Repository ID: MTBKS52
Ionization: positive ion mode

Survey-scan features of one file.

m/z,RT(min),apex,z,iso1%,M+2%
113.965,6.75,3.9e1,-,-,-
159.113,6.75,6.1e0,-,-,-
139.013,6.76,9.1e0,-,-,-
112.013,6.78,3.9e1,-,-,-
100.510,6.79,1.6e1,-,-,-
114.972,6.79,9.6e0,-,-,-
234.938,6.79,7.1e0,-,-,-
131.962,6.79,6.1e0,-,-,-
151.964,6.79,5.1e0,-,-,-
141.959,6.80,5.2e1,-,-,-
110.020,6.82,4.3e1,-,-,-
182.985,6.82,2.8e1,-,-,-
128.955,6.84,4.6e1,-,-,-
159.969,6.85,2.9e1,-,-,-
140.002,6.85,5.1e0,-,-,-
111.517,6.87,1.4e1,-,-,-
131.974,6.87,1.3e1,-,-,-
144.978,6.88,7.1e0,-,-,-
147.048,6.88,4.1e0,-,-,-
113.966,6.89,4.8e1,-,-,-
112.957,6.89,8.1e0,-,-,-
119.055,6.90,7.1e0,-,-,-
311.188,6.91,3.3e1,-,-,-
159.962,6.91,2.5e1,-,-,-
271.193,6.92,7.4e1,-,-,-
110.022,6.92,4.3e1,-,-,-
241.888,6.93,1.3e1,-,-,-
129.044,6.94,1.0e1,-,-,-
143.033,6.94,6.1e0,-,-,-
126.971,6.95,8.1e0,-,-,-
112.970,6.97,1.2e1,-,-,-
158.002,6.98,3.8e1,-,-,-
616.291,6.98,1.6e1,-,-,-
142.990,6.98,8.1e0,-,-,-
182.989,6.99,2.9e1,-,-,-
187.959,6.99,7.3e0,-,-,-
131.975,6.99,7.1e0,-,-,-
115.965,7.00,9.9e0,-,-,-
253.889,7.00,3.0e0,-,-,-
110.020,7.01,4.8e1,-,-,-
100.510,7.01,2.1e1,-,-,-
111.522,7.02,1.8e1,-,-,-
186.961,7.04,9.8e1,-,-,-
184.984,7.04,3.2e1,-,-,-
147.063,7.04,4.1e0,-,-,-
112.017,7.05,5.8e1,-,-,-
112.512,7.05,9.1e0,-,-,-
115.959,7.06,7.1e0,-,-,-
102.513,7.09,5.1e0,-,-,-
147.046,7.09,5.1e0,-,-,-
114.974,7.09,1.0e1,-,-,-
128.948,7.10,3.1e1,-,-,-
113.018,7.12,8.1e0,-,-,-
158.011,7.13,3.0e1,-,-,-
102.086,7.13,1.0e1,-,-,-
110.522,7.15,6.1e0,-,-,-
100.508,7.15,1.6e1,-,-,-
149.961,7.16,2.1e1,-,-,-
114.972,7.17,7.1e0,-,-,-
867.331,7.17,6.1e0,-,-,-
186.959,7.18,9.7e1,-,-,-
112.016,7.18,7.0e1,-,-,-
143.959,7.19,2.0e1,-,-,-
142.971,7.20,8.9e0,-,-,-
149.954,7.20,1.8e1,-,-,-
140.948,7.20,5.6e0,-,-,-
603.270,7.21,1.4e1,-,-,-
141.957,7.22,5.3e1,-,-,-
102.033,7.23,1.2e1,-,-,-
100.005,7.23,5.7e0,-,-,-
126.959,7.26,7.1e0,-,-,-
101.041,7.26,5.1e0,-,-,-
100.505,7.26,1.4e1,-,-,-
102.509,7.26,5.1e0,-,-,-
187.961,7.27,1.1e1,-,-,-
117.942,7.28,7.6e0,-,-,-
154.991,7.29,2.8e1,-,-,-
169.983,7.29,1.6e1,-,-,-
236.943,7.30,1.9e1,-,-,-
115.974,7.31,1.1e1,-,-,-
101.061,7.31,9.1e0,-,-,-
100.511,7.32,1.8e1,-,-,-
128.951,7.33,4.3e1,-,-,-
111.518,7.33,1.9e1,-,-,-
282.902,7.33,1.1e1,-,-,-
112.961,7.33,1.1e1,-,-,-
140.982,7.34,6.1e0,-,-,-
111.523,7.35,2.3e1,-,-,-
160.966,7.37,1.0e1,-,-,-
141.012,7.37,8.1e0,-,-,-
112.019,7.39,5.9e1,-,-,-
139.988,7.41,1.3e1,-,-,-
112.521,7.42,1.1e1,-,-,-
141.964,7.42,5.9e1,-,-,-
171.998,7.42,2.8e1,-,-,-
130.006,7.43,1.2e1,-,-,-
115.971,7.44,5.1e0,-,-,-
236.163,7.44,3.0e0,-,-,-
144.984,7.45,7.8e0,-,-,-
112.015,7.46,6.9e1,-,-,-
102.093,7.46,6.1e0,-,-,-
100.508,7.48,2.4e1,-,-,-
112.529,7.48,7.1e0,-,-,-
113.967,7.49,4.6e1,-,-,-
158.011,7.49,3.0e1,-,-,-
113.022,7.49,1.3e1,-,-,-
110.019,7.50,4.5e1,-,-,-
140.995,7.50,1.2e1,-,-,-
156.970,7.51,2.7e1,-,-,-
183.993,7.51,4.1e0,-,-,-
147.121,7.52,1.7e1,-,-,-
112.019,7.53,6.2e1,-,-,-
165.126,7.53,2.4e1,-,-,-
115.971,7.53,9.1e0,-,-,-
187.978,7.53,6.1e0,-,-,-
323.088,7.54,4.5e1,-,-,-
201.010,7.56,1.3e1,-,-,-
171.993,7.58,2.3e1,-,-,-
139.026,7.58,1.3e1,-,-,-
239.900,7.58,4.1e0,-,-,-
141.964,7.59,5.7e1,-,-,-
142.961,7.59,1.1e1,-,-,-
112.523,7.59,1.1e1,-,-,-
186.959,7.59,9.2e1,-,-,-
223.989,7.59,1.0e1,-,-,-
303.862,7.60,9.1e0,-,-,-
129.032,7.63,5.3e0,-,-,-
182.977,7.65,2.5e1,-,-,-
236.956,7.65,1.3e1,-,-,-
600.253,7.65,7.1e0,-,-,-
101.067,7.66,1.0e1,-,-,-
111.521,7.67,1.8e1,-,-,-
238.066,7.69,7.9e1,-,-,-
581.144,7.69,9.1e0,-,-,-
114.981,7.69,7.0e0,-,-,-
227.125,7.70,3.1e1,-,-,-
100.514,7.70,1.5e1,-,-,-
199.995,7.70,1.1e1,-,-,-
268.072,7.70,3.1e1,-,-,-
241.873,7.70,1.3e1,-,-,-
112.016,7.71,6.6e1,-,-,-
159.966,7.71,2.7e1,-,-,-
135.118,7.71,1.7e1,-,-,-
101.075,7.71,8.1e0,-,-,-
309.106,7.73,7.0e1,-,-,-
121.097,7.73,1.3e1,-,-,-
102.017,7.75,1.3e1,-,-,-
184.985,7.76,3.4e1,-,-,-
143.042,7.76,6.1e0,-,-,-
158.005,7.77,3.4e1,-,-,-
113.964,7.78,4.2e1,-,-,-
100.510,7.79,2.5e1,-,-,-
112.968,7.79,7.1e0,-,-,-
243.883,7.80,9.1e0,-,-,-
391.280,7.80,8.4e0,-,-,-
143.959,7.80,2.2e1,-,-,-
200.004,7.80,1.7e1,-,-,-
147.043,7.80,6.1e0,-,-,-
141.013,7.82,9.5e0,-,-,-
224.002,7.82,7.1e0,-,-,-
159.965,7.83,2.9e1,-,-,-
274.881,7.83,5.1e0,-,-,-
111.979,7.84,1.1e1,-,-,-
141.962,7.85,6.7e1,-,-,-
158.007,7.86,4.2e1,-,-,-
112.524,7.88,1.9e1,-,-,-
140.992,7.88,1.1e1,-,-,-
110.923,7.89,3.0e0,-,-,-
171.998,7.90,2.9e1,-,-,-
111.523,7.91,2.1e1,-,-,-
130.968,7.91,9.7e1,-,-,-
128.958,7.91,5.2e1,-,-,-
684.220,7.92,5.1e0,-,-,-
113.963,7.93,4.8e1,-,-,-
171.151,7.93,6.1e0,-,-,-
184.985,7.96,3.9e1,-,-,-
142.970,7.96,9.1e0,-,-,-
131.992,7.96,4.1e0,-,-,-
283.249,7.97,8.2e0,-,-,-
158.003,7.97,3.1e1,-,-,-
567.323,7.99,7.9e1,-,-,-
149.948,7.99,2.1e1,-,-,-
111.523,7.99,2.1e1,-,-,-
102.042,8.00,8.8e0,-,-,-
109.518,8.00,6.1e0,-,-,-
165.979,8.01,6.1e0,-,-,-
114.969,8.02,1.4e1,-,-,-
128.955,8.03,5.3e1,-,-,-
169.980,8.03,1.6e1,-,-,-
112.017,8.04,8.7e1,-,-,-
113.017,8.06,1.2e1,-,-,-
171.997,8.07,2.3e1,-,-,-
101.068,8.07,1.0e1,-,-,-
100.512,8.09,2.3e1,-,-,-
258.876,8.09,1.4e1,-,-,-
199.982,8.09,1.4e1,-,-,-
208.947,8.10,1.6e1,-,-,-
187.959,8.10,1.0e1,-,-,-
178.985,8.11,7.1e0,-,-,-
102.036,8.12,1.1e1,-,-,-
